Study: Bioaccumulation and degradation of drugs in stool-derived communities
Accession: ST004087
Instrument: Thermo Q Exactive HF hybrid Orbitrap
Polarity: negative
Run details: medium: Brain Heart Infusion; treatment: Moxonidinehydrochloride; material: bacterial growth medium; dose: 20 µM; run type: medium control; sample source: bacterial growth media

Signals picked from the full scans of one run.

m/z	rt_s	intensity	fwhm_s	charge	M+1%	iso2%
207.918	27	1.8e5	3	-	-	-
315.833	27	1.7e5	2	-	-	-
101.933	27	1.4e5	11	-	-	-
437.291	27	1.3e5	3	-	-	-
141.867	27	1.3e5	3	-	-	-
191.855	27	1.2e5	2	-	-	-
242.013	28	6.3e5	3	-	-	-
123.008	28	6.1e5	3	-	-	-
187.941	28	6.0e5	14	-	-	-
164.836	28	5.9e5	5	-	-	-
136.909	28	2.8e5	4	-	-	-
167.931	28	2.7e5	3	-	-	-
225.061	28	2.7e5	5	-	-	-
151.051	28	2.6e5	5	-	-	-
115.003	28	2.2e5	3	-	-	-
217.030	28	1.7e5	4	-	-	-
377.086	28	1.5e5	5	-	-	-
172.867	28	1.5e5	3	-	-	-
221.903	28	1.4e5	4	-	-	-
82.939	28	1.4e5	2	-	-	-
214.087	28	1.1e6	2	1	16	-
222.113	28	4.4e5	3	-	-	-
215.033	28	4.1e5	4	-	-	-
179.056	28	3.5e5	12	-	-	-
240.911	28	3.2e5	3	-	-	-
232.931	28	3.2e5	11	-	-	-
140.985	28	2.9e5	4	-	-	-
198.150	28	2.7e5	2	-	-	-
102.956	28	1.9e5	4	-	-	-
117.928	28	1.8e5	4	-	-	-
204.028	28	1.5e5	3	-	-	-
119.946	28	1.5e5	2	-	-	-
99.044	28	1.3e5	3	-	-	-
231.089	28	1.2e6	4	1	11	-
184.134	28	7.5e5	2	-	-	-
189.040	28	5.3e5	4	-	-	-
256.192	28	2.7e5	2	-	-	-
198.059	28	2.4e5	2	-	-	-
210.113	28	1.4e5	6	-	-	-
204.043	28	1.4e5	2	-	-	-
